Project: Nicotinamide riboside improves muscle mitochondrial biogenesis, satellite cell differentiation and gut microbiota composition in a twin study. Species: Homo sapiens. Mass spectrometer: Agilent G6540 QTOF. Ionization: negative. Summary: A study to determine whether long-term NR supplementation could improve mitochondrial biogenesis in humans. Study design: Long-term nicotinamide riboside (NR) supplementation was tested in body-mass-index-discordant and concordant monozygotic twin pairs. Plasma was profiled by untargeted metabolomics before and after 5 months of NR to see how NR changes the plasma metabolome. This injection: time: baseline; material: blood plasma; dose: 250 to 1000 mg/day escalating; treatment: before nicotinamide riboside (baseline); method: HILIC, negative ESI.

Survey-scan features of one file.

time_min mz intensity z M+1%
5.44 743.009 7.9e2 - -
5.45 450.996 1.1e3 - -
5.45 555.000 8.7e2 - -
5.45 595.003 8.2e2 - -
5.45 697.002 8.2e2 - -
5.45 650.998 8.2e2 - -
5.45 498.997 8.0e2 - -
5.45 713.005 7.9e2 - -
5.46 1033.988 1.0e3 - -
5.46 466.997 9.2e2 - -
5.46 416.999 8.5e2 - -
5.46 679.007 8.3e2 - -
5.46 314.990 8.0e2 - -
5.46 620.997 8.0e2 - -
5.47 597.002 8.0e2 - -
5.48 320.999 9.0e2 - -
5.48 781.005 8.1e2 - -
5.49 400.991 1.1e3 - -
5.49 501.002 9.3e2 - -
5.49 455.000 9.1e2 - -
5.50 259.982 1.0e3 - -
5.50 487.000 9.6e2 - -
5.51 564.992 1.1e3 - -
5.51 566.999 8.6e2 - -
5.51 191.995 8.5e2 - -
5.51 592.994 7.9e2 - -
5.52 436.990 8.9e2 - -
5.52 569.004 8.8e2 - -
5.55 424.992 8.0e2 - -
5.56 637.005 9.1e2 - -
5.56 581.006 8.1e2 - -
5.58 418.996 8.5e2 - -
5.58 500.993 7.9e2 - -
5.61 432.997 1.2e3 - -
5.61 526.993 8.5e2 - -
5.62 586.995 8.2e2 - -
5.63 520.910 1.1e3 - -
5.63 268.986 1.1e3 - -
5.63 350.989 8.6e2 - -
5.63 719.004 8.6e2 - -
5.64 384.937 1.1e3 - -
5.64 540.994 9.2e2 - -
5.64 483.003 8.9e2 - -
5.66 455.000 9.1e2 - -
5.66 442.995 8.9e2 - -
5.67 294.987 1.1e3 - -
5.67 418.991 8.7e2 - -
5.67 318.982 8.2e2 - -
5.68 390.998 1.1e3 - -
5.68 422.998 9.9e2 - -
5.68 638.993 9.2e2 - -
5.68 438.997 8.7e2 - -
5.68 382.997 7.9e2 - -
5.69 430.996 8.0e2 - -
5.70 226.995 1.0e3 - -
5.70 404.988 8.2e2 - -
5.70 492.996 8.1e2 - -
5.71 400.997 1.1e3 - -
5.71 683.004 8.7e2 - -
5.71 524.997 8.7e2 - -
5.71 657.007 7.9e2 - -
5.71 348.993 7.9e2 - -
5.72 381.000 9.2e2 - -
5.72 550.997 9.0e2 - -
5.72 334.999 8.6e2 - -
5.73 322.997 8.9e2 - -
5.73 342.992 8.7e2 - -
5.73 558.994 8.0e2 - -
5.74 306.997 9.4e2 - -
5.74 336.991 8.6e2 - -
5.74 646.988 7.9e2 - -
5.76 522.996 1.1e3 - -
5.76 389.001 1.0e3 - -
5.76 527.004 8.4e2 - -
5.77 180.989 9.2e2 - -
5.77 471.001 9.1e2 - -
5.77 690.990 8.3e2 - -
5.78 376.992 1.0e3 - -
5.78 423.002 1.0e3 - -
5.78 333.001 9.5e2 - -
5.78 733.003 8.2e2 - -
5.78 859.007 8.0e2 - -
5.78 352.998 7.9e2 - -
5.78 514.994 7.9e2 - -
5.79 520.994 8.8e2 - -
5.79 482.995 8.6e2 - -
5.79 729.001 8.2e2 - -
5.79 336.987 8.1e2 - -
5.79 534.995 8.0e2 - -
5.80 274.995 1.1e3 - -
5.80 394.990 1.1e3 - -
5.80 268.988 1.0e3 - -
5.80 259.001 1.0e3 - -
5.80 464.999 9.9e2 - -
5.80 795.014 9.5e2 - -
5.80 587.006 9.4e2 - -
5.80 580.999 9.2e2 - -
5.80 346.991 8.8e2 - -
5.80 583.000 8.4e2 - -
5.80 547.000 8.4e2 - -
5.80 537.006 8.2e2 - -
5.82 678.998 8.7e2 - -
5.82 370.993 8.5e2 - -
5.83 324.992 1.1e3 - -
5.83 486.986 9.6e2 - -
5.83 506.993 8.6e2 - -
5.83 617.000 8.4e2 - -
5.83 552.995 8.0e2 - -
5.84 356.994 1.1e3 - -
5.84 596.999 8.7e2 - -
5.84 614.999 7.9e2 - -
5.85 374.993 1.0e3 - -
5.85 296.998 9.0e2 - -
5.85 887.012 8.9e2 - -
5.85 478.996 8.5e2 - -
5.85 486.998 8.3e2 - -
5.85 342.987 8.2e2 - -
5.86 356.998 1.1e3 - -
5.86 388.992 9.3e2 - -
5.86 436.992 9.2e2 - -
5.86 422.995 8.5e2 - -
5.86 461.001 8.2e2 - -
5.87 408.993 1.1e3 - -
5.87 384.994 9.3e2 - -
5.87 555.001 8.3e2 - -
5.87 771.005 7.9e2 - -
5.88 344.984 9.5e2 - -
5.88 652.999 8.8e2 - -
5.88 515.005 8.5e2 - -
5.88 404.996 8.5e2 - -
5.88 897.002 8.1e2 - -
5.89 448.998 1.0e3 - -
5.89 471.000 9.6e2 - -
5.89 662.999 8.1e2 - -
5.90 400.990 9.6e2 - -
5.90 712.995 8.1e2 - -
5.91 606.996 7.9e2 - -
5.92 466.995 9.8e2 - -
5.92 524.997 8.5e2 - -
5.93 226.996 1.1e3 - -
5.93 350.994 1.1e3 - -
5.93 456.997 1.1e3 - -
5.93 567.001 9.5e2 - -
5.93 334.997 8.3e2 - -
5.93 307.000 8.1e2 - -
5.94 186.038 1.1e3 - -
5.94 500.998 1.1e3 - -
5.94 423.006 9.0e2 - -
5.94 292.986 8.7e2 - -
5.94 415.002 8.3e2 - -
5.94 633.002 8.3e2 - -
5.94 262.996 7.9e2 - -
5.95 386.993 1.0e3 - -
5.95 564.999 9.6e2 - -
5.95 202.997 9.3e2 - -
5.96 344.985 1.2e3 - -
5.96 488.993 8.9e2 - -
5.96 549.001 8.8e2 - -
5.97 318.987 1.1e3 - -
5.97 332.999 9.6e2 - -
5.97 540.995 8.7e2 - -
5.97 669.001 8.6e2 - -
5.97 455.001 8.2e2 - -
5.98 424.991 8.8e2 - -
5.98 572.999 8.7e2 - -
5.98 649.001 8.7e2 - -
5.98 528.996 8.5e2 - -
5.98 629.009 8.3e2 - -
5.98 763.001 8.3e2 - -
5.98 588.997 8.2e2 - -
5.99 338.990 9.5e2 - -
5.99 280.986 9.3e2 - -
5.99 510.995 9.3e2 - -
5.99 480.999 8.9e2 - -
5.99 537.001 8.1e2 - -
6.00 434.994 8.9e2 - -
6.00 322.995 8.1e2 - -
6.01 354.991 9.3e2 - -
6.02 449.000 8.7e2 - -
6.02 530.999 8.1e2 - -
6.02 683.001 8.0e2 - -
6.03 502.997 9.1e2 - -
6.03 557.001 8.2e2 - -
6.04 468.993 8.4e2 - -
6.04 795.001 8.1e2 - -
6.05 489.000 8.8e2 - -
6.05 456.991 8.7e2 - -
6.05 508.997 8.5e2 - -
6.05 276.991 8.4e2 - -
6.06 472.996 9.3e2 - -
6.06 368.989 8.9e2 - -
6.06 646.998 8.0e2 - -
6.06 514.997 8.0e2 - -
6.07 236.980 1.1e3 - -
6.07 376.993 9.7e2 - -
6.07 414.997 9.5e2 - -
6.07 590.992 8.5e2 - -
6.07 383.000 8.5e2 - -
6.07 474.993 8.5e2 - -
6.07 799.009 7.9e2 - -
